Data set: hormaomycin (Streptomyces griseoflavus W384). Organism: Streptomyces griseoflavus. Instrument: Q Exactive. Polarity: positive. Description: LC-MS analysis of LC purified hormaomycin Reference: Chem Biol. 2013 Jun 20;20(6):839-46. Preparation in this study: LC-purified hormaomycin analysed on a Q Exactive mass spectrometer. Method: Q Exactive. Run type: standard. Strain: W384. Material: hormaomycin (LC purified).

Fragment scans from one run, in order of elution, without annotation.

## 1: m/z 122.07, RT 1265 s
81.045 3
82.053 100
83.061 4
122.071 11

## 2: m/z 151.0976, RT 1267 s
70.066 52
95.061 44
109.076 52
110.071 80
111.092 65
112.051 48
112.087 100
134.071 48
136.087 38
151.098 29

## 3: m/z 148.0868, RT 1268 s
67.030 51
107.061 21
108.069 16
109.076 14
110.084 14
122.071 11
123.965 12
133.076 10
134.071 23
148.087 100

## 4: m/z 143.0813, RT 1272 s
59.061 65
60.045 14
83.061 7
84.045 16
85.040 87
100.076 15
100.087 9
101.071 100
102.067 8
121.966 33

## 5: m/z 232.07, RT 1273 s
107.060 6
111.044 5
129.054 8
147.065 7
148.086 15
149.070 5
150.066 4
172.086 4
189.113 10
230.139 100

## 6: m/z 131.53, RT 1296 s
87.004 52
88.005 100
89.002 41
96.010 7
97.010 79
98.007 37
106.015 6
113.964 11
115.964 16
117.960 7

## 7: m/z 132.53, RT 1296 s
87.004 23
88.005 100
89.002 51
90.001 7
97.010 79
98.007 39
99.006 6
106.015 6
115.964 17
117.959 8

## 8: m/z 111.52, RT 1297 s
63.010 3
68.050 3
87.004 54
88.005 67
89.002 33
96.009 7
97.010 100
98.008 33
99.006 5
106.015 4

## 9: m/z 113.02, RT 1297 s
71.030 14
73.047 10
88.005 86
89.002 97
90.001 8
91.058 21
97.010 100
98.008 95
99.006 7
106.015 8

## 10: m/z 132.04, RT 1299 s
87.004 13
88.005 100
89.002 44
90.001 7
97.010 95
98.007 46
106.015 9
115.964 20
116.972 5
117.959 9

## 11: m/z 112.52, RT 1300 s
88.005 100
89.002 43
90.001 6
97.010 84
98.007 49
106.015 10

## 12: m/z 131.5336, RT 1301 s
59.050 11
88.005 94
89.002 74
90.001 14
97.010 100
98.007 84
99.006 14
107.013 9
115.964 24
117.960 16

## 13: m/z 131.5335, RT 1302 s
88.005 100
89.002 48
90.001 8
97.010 98
98.007 47
99.006 7
106.015 9
115.964 24
116.972 7
117.959 11

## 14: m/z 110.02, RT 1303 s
65.009 2
79.946 2
87.004 53
88.005 83
89.002 4
96.010 13
97.010 100
98.008 3
101.990 3
106.015 8

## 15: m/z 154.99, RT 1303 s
89.002 100
90.001 29
91.001 11
98.008 94
99.006 24
101.011 33
112.018 27
117.960 16
135.970 15
140.975 10

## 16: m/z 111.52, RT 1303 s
52.991 3
87.004 40
88.005 98
89.002 53
90.001 5
97.010 100
98.007 51
99.006 7
106.015 5
107.013 3

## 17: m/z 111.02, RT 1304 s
80.992 3
87.004 48
88.005 97
89.002 27
96.010 5
97.010 100
98.007 29
106.015 5
107.013 4
109.076 3

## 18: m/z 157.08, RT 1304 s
58.066 24
58.892 4
91.001 4
99.981 4
115.964 24
133.975 5
157.083 100

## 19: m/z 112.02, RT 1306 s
87.005 48
88.005 93
89.002 51
90.001 7
96.009 4
97.010 100
98.007 50
99.006 4
106.015 7
107.013 6

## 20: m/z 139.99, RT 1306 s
69.998 5
98.984 92
100.076 100
116.972 20

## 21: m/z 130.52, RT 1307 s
87.004 21
88.005 97
96.010 5
97.010 100
98.007 4
100.014 4
106.015 8
113.964 5
115.964 19
116.972 6

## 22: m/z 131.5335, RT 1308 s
87.004 18
88.005 94
89.002 37
97.010 100
98.007 37
100.014 4
106.015 7
115.964 18
116.972 5
117.960 7

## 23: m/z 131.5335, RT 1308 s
87.004 11
88.005 95
89.002 46
90.001 7
97.010 100
98.007 50
99.006 8
106.015 10
115.964 22
117.960 10

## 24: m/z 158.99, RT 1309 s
72.045 7
100.076 7
157.083 100

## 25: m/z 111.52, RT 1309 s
57.966 3
87.005 48
88.005 86
89.002 38
97.010 100
98.007 53
99.006 6
106.015 14
107.013 5

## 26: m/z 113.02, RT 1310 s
54.967 5
71.030 8
73.047 12
80.035 6
88.005 91
89.002 73
91.058 13
97.010 100
98.007 99
106.015 8

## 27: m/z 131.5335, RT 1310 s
87.004 21
88.005 98
89.002 48
97.010 100
98.007 49
99.006 7
106.015 9
115.964 22
116.972 7
117.959 9

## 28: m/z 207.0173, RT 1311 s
59.061 3
84.960 15
102.970 5
124.087 4
143.996 5
149.071 5
150.066 44
165.113 7
166.097 3
168.076 100

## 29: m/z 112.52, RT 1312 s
73.047 4
78.999 4
88.005 86
89.002 42
97.010 100
98.007 45
99.006 5
106.015 6
107.013 4

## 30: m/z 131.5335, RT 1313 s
59.050 34
88.005 90
89.002 83
90.001 5
97.010 96
98.008 100
99.006 13
101.011 11
115.964 23
117.959 13

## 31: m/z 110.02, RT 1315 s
78.999 3
87.004 73
88.005 86
89.002 3
96.010 14
97.010 100
98.007 4
103.134 2
106.015 11

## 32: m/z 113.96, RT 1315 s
69.070 8
71.030 100
72.028 16
73.047 11
80.035 32
89.002 30
90.001 11
91.058 16
98.007 41
99.006 12

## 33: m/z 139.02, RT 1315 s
85.007 2
98.072 2
98.984 100
100.076 2
116.972 11
121.039 3

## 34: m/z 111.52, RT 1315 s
87.004 63
88.005 100
89.002 57
96.010 11
97.010 74
98.007 50
99.006 14
102.919 3
106.015 3

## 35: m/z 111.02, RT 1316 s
78.999 3
87.004 57
88.005 100
89.002 34
96.010 9
97.010 80
98.008 31
106.015 8
107.013 2
109.076 3

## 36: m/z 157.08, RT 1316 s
125.694 3
132.755 4
150.249 5
157.083 100

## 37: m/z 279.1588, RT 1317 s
57.071 5
149.023 100
150.026 10
167.034 3
190.925 3
209.031 2
211.027 3
213.941 18
215.936 10
231.952 3

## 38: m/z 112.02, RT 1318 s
87.004 58
88.005 100
89.002 36
90.001 16
96.009 16
97.010 93
98.007 43
99.006 6
106.015 9

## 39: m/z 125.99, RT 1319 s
81.015 4
81.070 2
83.061 4
84.045 5
84.960 3
107.061 2
109.101 3
124.087 100

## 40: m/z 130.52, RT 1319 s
85.007 3
87.004 35
88.005 100
96.010 6
97.010 87
100.014 4
106.015 6
113.964 8
115.964 19
116.972 5

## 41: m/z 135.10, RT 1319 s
59.050 100
71.030 4
88.022 9
89.002 6
90.001 22
91.001 8
98.007 6
99.006 24
100.006 8
101.011 4

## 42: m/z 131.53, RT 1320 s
87.004 32
88.005 100
89.002 39
96.010 6
97.010 99
98.007 45
106.015 10
113.964 7
115.964 21
117.960 8
